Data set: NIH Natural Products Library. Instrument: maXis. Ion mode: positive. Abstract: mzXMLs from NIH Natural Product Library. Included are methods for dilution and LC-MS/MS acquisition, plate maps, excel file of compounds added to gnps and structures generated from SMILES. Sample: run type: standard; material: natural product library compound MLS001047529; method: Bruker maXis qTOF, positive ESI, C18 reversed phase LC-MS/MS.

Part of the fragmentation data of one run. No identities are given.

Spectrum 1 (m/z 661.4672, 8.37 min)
mz,rel. int.
95.085,4
107.022,3
151.076,5
158.961,3
179.070,6
197.077,7
225.079,10
307.087,3
312.298,3
335.192,3
345.276,3
377.190,9
437.214,12
438.227,3
489.323,6
495.269,8
533.721,3
545.385,3
549.343,24
550.342,9
551.342,10
599.449,4
601.442,11
602.444,6
658.501,4
659.453,7
659.509,3
661.462,100

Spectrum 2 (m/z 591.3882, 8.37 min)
mz,rel. int.
128.961,10
168.080,10
169.085,12
183.063,11
195.069,17
211.062,14
213.081,43
252.131,10
252.893,13
253.875,11
269.139,12
285.150,22
320.968,10
371.170,13
410.746,10
455.911,10
475.287,15
479.256,14
480.266,29
481.274,19
482.283,13
531.374,14
533.378,13
534.385,11
540.372,13
588.497,11
589.422,21
591.386,100

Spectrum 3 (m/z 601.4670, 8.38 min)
mz,rel. int.
130.166,8
145.964,9
154.059,6
171.068,8
200.966,6
206.025,7
209.200,6
210.113,5
225.120,6
226.949,6
295.315,6
304.153,7
329.745,6
343.249,6
372.325,7
409.718,6
421.268,6
441.309,6
462.415,6
487.944,5
493.305,7
506.362,6
565.133,6
598.405,16
598.900,16
599.407,10
599.864,5
601.465,100

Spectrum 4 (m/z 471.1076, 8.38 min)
mz,rel. int.
116.053,47
117.056,20
118.048,11
128.140,15
129.985,10
140.142,8
155.135,9
159.937,12
164.918,12
172.115,100
173.117,25
195.095,10
197.992,13
208.087,13
222.123,9
231.065,10
288.024,11
290.913,9
326.065,11
362.021,10
385.145,17
385.172,20
395.138,13
413.312,11
439.192,12
468.310,10
469.317,10
469.387,46

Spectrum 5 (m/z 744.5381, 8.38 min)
mz,rel. int.
170.956,13
178.081,11
205.086,32
223.096,26
226.953,12
233.083,21
237.082,13
251.091,19
252.091,16
265.963,18
269.103,11
285.857,13
290.336,11
294.135,12
308.151,18
311.075,11
333.144,12
351.100,12
379.256,12
385.187,11
460.267,14
460.279,15
481.791,12
485.341,12
572.399,29
687.466,17
741.568,15
744.537,100

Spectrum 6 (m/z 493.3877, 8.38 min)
mz,rel. int.
129.982,55
137.138,65
172.119,69
179.969,53
184.888,60
185.891,52
206.071,49
231.211,75
265.167,57
269.139,100
279.146,47
280.881,43
284.046,55
288.237,56
314.186,47
322.142,48
339.190,60
340.023,51
359.326,44
379.161,44
381.263,83
382.266,48
383.300,59
385.184,71
408.782,40
427.488,71
446.290,57
491.380,57

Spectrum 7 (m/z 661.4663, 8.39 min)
mz,rel. int.
133.065,6
151.078,8
161.060,5
169.116,5
179.071,10
189.051,9
207.063,7
219.134,7
225.076,37
226.083,9
227.082,7
265.071,7
325.089,5
332.200,5
377.188,11
377.212,7
437.216,14
439.202,5
489.315,11
495.265,16
549.342,24
550.341,8
593.430,6
601.446,20
607.396,6
659.481,5
659.806,5
661.465,100

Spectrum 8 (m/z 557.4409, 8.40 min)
mz,rel. int.
129.989,7
184.895,7
199.139,7
208.099,8
213.002,10
225.111,7
231.072,8
251.051,8
265.970,18
271.157,6
271.856,8
273.183,8
337.229,7
353.218,7
391.314,7
421.220,7
421.379,7
439.351,8
490.348,8
496.285,7
512.357,7
521.798,8
554.371,15
554.882,37
555.383,8
555.412,6
555.842,8
557.439,100

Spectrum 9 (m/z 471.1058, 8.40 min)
mz,rel. int.
116.053,52
172.115,76
173.114,21
176.071,20
181.092,19
192.063,27
203.181,23
204.093,22
210.076,19
248.817,15
257.047,15
266.014,18
268.025,15
269.035,16
280.912,16
286.025,28
297.186,19
299.159,19
309.274,25
316.388,22
390.370,21
404.899,16
408.286,15
411.845,12
440.211,15
468.314,25
469.386,100
471.101,29

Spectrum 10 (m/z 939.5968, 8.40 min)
mz,rel. int.
158.960,32
175.037,33
184.888,39
189.055,33
190.151,43
219.175,37
226.187,40
278.166,30
320.857,31
359.885,44
362.930,32
439.138,32
453.950,30
480.260,29
497.669,37
514.865,32
546.167,33
568.802,33
573.196,41
638.825,39
659.019,33
659.468,46
685.445,32
861.496,31
883.505,32
907.585,33
937.595,30
939.589,100

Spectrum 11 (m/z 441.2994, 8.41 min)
mz,rel. int.
127.863,36
128.023,64
135.115,98
204.090,66
227.047,74
238.869,66
239.051,33
253.970,52
270.119,74
284.137,100
309.274,67
315.159,71
324.651,79
328.251,59
352.683,21
357.160,57
359.292,59
372.168,48
373.173,74
393.171,52
395.162,76
398.258,66
403.358,86
409.171,59
416.105,9
438.229,41
439.237,72
439.313,16

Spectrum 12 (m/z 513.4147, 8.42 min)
mz,rel. int.
116.052,5
158.967,7
195.109,10
201.158,7
211.978,8
218.181,6
221.112,6
226.966,5
229.766,5
255.228,6
276.794,6
289.191,7
294.895,7
318.235,5
318.789,9
357.434,9
395.839,7
396.021,6
412.968,8
442.334,5
450.475,6
458.251,8
471.351,5
483.291,5
487.703,8
497.292,6
504.477,5
513.414,100

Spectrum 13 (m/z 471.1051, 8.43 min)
mz,rel. int.
116.053,24
118.050,5
135.854,5
163.048,6
172.113,29
173.116,10
174.117,6
182.897,5
197.981,5
212.138,5
246.924,5
252.969,6
265.966,5
266.998,6
272.950,5
286.032,6
302.943,5
316.023,7
326.231,6
328.077,5
350.179,6
371.174,5
384.275,6
417.726,5
423.358,5
436.406,5
449.002,6
469.387,100

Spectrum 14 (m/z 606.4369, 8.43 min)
mz,rel. int.
137.067,28
144.961,25
157.104,51
158.962,28
159.122,26
159.974,31
161.092,27
192.062,28
198.129,28
235.125,47
240.954,26
262.155,25
267.177,28
276.156,36
280.138,29
297.238,24
301.089,27
306.975,33
320.152,27
322.165,100
342.133,27
371.185,26
434.315,46
437.184,42
546.408,37
571.477,25
603.366,36
603.892,30

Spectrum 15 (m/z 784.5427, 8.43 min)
mz,rel. int.
105.077,7
106.068,6
107.075,19
118.124,6
122.096,100
123.097,24
124.089,20
195.179,7
226.949,6
256.046,6
301.214,6
305.126,6
330.932,5
333.097,5
380.247,5
384.140,7
440.205,8
443.310,6
456.277,6
462.201,6
495.279,6
535.678,7
551.331,7
663.458,6
685.432,6
705.558,6
764.543,6
780.508,6

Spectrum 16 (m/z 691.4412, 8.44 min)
mz,rel. int.
105.070,9
133.100,9
153.053,9
161.094,12
177.092,16
187.077,24
205.086,73
206.086,21
207.106,8
223.096,16
233.083,33
234.149,9
251.090,100
252.094,17
265.963,9
269.099,21
312.143,8
325.164,16
404.199,9
407.171,12
519.294,14
579.319,12
631.420,23
632.420,17
687.444,17
688.454,34
689.499,21
691.445,99

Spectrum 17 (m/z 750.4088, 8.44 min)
mz,rel. int.
133.100,5
147.118,4
190.099,5
233.080,6
251.092,9
317.043,5
333.068,4
487.177,4
505.202,5
521.220,6
571.241,4
575.327,4
631.425,5
653.317,10
677.337,4
685.435,17
686.443,5
693.350,23
694.355,15
695.350,11
696.361,6
709.377,100
709.472,4
710.383,52
711.379,64
712.377,24
713.379,6
747.489,5

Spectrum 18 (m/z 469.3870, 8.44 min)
mz,rel. int.
107.983,6
116.054,22
128.140,6
129.991,5
130.987,8
168.051,5
172.082,6
172.114,49
196.097,6
204.084,6
211.112,8
214.253,5
222.235,5
234.049,7
252.877,7
266.065,5
268.098,5
286.038,5
311.999,9
357.039,5
383.775,8
387.829,6
390.668,5
427.154,6
430.856,5
438.133,5
467.827,7
469.385,100

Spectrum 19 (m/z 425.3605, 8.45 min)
mz,rel. int.
134.997,11
156.948,10
181.049,6
251.928,8
259.179,6
259.945,3
269.090,11
281.192,11
291.113,11
310.840,6
351.864,8
354.899,4
355.690,7
358.914,3
381.159,7
386.185,6
387.390,4
403.054,3
404.782,8
422.351,5
423.198,12
423.235,7
423.309,8
425.362,100

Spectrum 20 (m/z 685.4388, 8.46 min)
mz,rel. int.
685.157,1
685.436,100

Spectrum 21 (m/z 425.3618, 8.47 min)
mz,rel. int.
103.057,21
133.082,20
146.185,13
180.073,21
184.882,18
194.107,27
226.151,20
230.110,14
235.100,12
237.978,26
253.834,2
267.225,20
311.289,13
327.162,23
337.312,18
349.167,18
357.152,13
371.185,18
399.736,24
421.234,8
425.360,100

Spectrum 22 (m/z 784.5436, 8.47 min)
mz,rel. int.
102.061,3
107.075,7
107.965,4
119.051,3
122.045,4
122.096,100
123.096,8
124.086,15
127.085,3
129.054,3
158.964,3
221.139,3
226.957,5
228.203,3
383.146,3
439.208,10
440.217,7
455.210,4
487.096,3
495.260,6
496.262,7
499.117,3
515.384,3
551.331,5
552.331,4
627.322,3
685.429,3
781.525,4

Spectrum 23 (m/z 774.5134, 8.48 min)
mz,rel. int.
108.081,61
109.078,39
175.113,20
185.097,21
190.003,23
197.966,21
214.113,19
218.095,26
227.143,22
259.163,21
288.161,29
295.121,39
300.375,25
334.170,35
335.158,33
338.208,21
364.155,22
439.183,22
441.267,23
444.303,23
445.332,20
505.335,21
543.357,20
654.452,21
714.497,28
770.955,20
771.547,26
774.509,100

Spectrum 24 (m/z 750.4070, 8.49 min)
mz,rel. int.
158.965,3
205.088,6
226.946,3
251.086,12
331.145,3
335.070,3
387.215,4
441.288,4
487.175,3
522.236,3
631.438,3
653.313,3
654.322,3
655.303,4
655.321,3
685.430,11
686.433,5
687.444,4
693.349,17
694.346,9
695.349,11
696.354,4
709.380,100
710.386,42
711.381,45
712.383,18
713.380,7
747.508,3

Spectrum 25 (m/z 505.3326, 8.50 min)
mz,rel. int.
129.982,12
132.988,14
141.145,16
142.941,12
145.957,13
150.982,15
167.997,14
185.887,19
212.091,15
231.053,18
251.070,15
264.082,12
271.118,14
281.098,13
296.983,12
371.188,18
393.210,16
393.241,14
394.233,12
396.243,24
437.211,12
438.237,17
467.328,13
490.361,12
502.369,17
503.300,14
503.350,25
505.327,100

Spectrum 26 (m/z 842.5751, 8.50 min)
mz,rel. int.
176.145,17
177.078,11
214.090,13
228.071,11
254.155,14
255.153,21
272.167,13
273.153,14
282.150,19
300.157,26
301.158,14
305.154,17
318.170,35
328.155,15
346.169,36
347.167,15
391.219,11
496.391,11
498.289,14
506.315,14
558.308,17
610.407,14
671.469,12
761.591,19
782.555,20
782.604,17
783.563,19
842.577,100

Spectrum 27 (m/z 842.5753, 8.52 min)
mz,rel. int.
155.190,11
176.145,18
178.157,25
183.205,11
226.957,24
237.110,13
254.158,21
272.168,17
277.155,15
278.950,11
282.142,12
300.163,16
318.173,14
319.175,15
346.167,26
368.156,11
370.791,11
403.202,11
498.296,13
558.306,16
610.409,18
670.438,25
671.434,18
782.556,21
783.558,26
783.606,14
784.527,17
842.572,100

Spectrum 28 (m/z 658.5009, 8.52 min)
mz,rel. int.
133.069,18
161.061,37
179.069,42
189.055,41
197.079,25
207.065,33
219.025,16
225.077,78
243.096,19
256.240,19
276.119,18
327.081,36
375.178,19
383.146,24
429.008,16
434.264,28
439.199,55
489.315,37
495.267,56
544.351,20
546.362,19
546.373,23
549.348,18
551.331,30
593.369,19
601.446,56
602.450,37
658.499,100

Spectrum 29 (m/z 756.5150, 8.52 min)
mz,rel. int.
113.059,12
158.962,16
173.078,12
256.137,15
275.137,14
302.140,13
320.158,16
348.992,12
352.911,15
360.141,17
369.202,12
416.283,13
508.230,12
524.228,17
685.438,79
686.433,53
687.454,18
688.411,16
689.453,13
695.347,19
696.355,12
697.341,19
711.388,70
712.380,100
713.388,36
714.390,13
745.333,13
754.489,13

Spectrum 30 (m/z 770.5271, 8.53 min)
mz,rel. int.
97.084,11
108.056,15
108.080,100
109.076,55
147.121,12
149.131,11
158.965,17
226.951,30
227.134,10
228.826,10
291.909,10
352.895,10
361.234,13
389.218,11
391.286,10
414.267,11
421.258,17
438.291,12
439.296,11
579.360,11
608.405,12
663.486,12
685.437,18
686.427,25
713.469,11
714.508,10
726.378,12
770.530,13
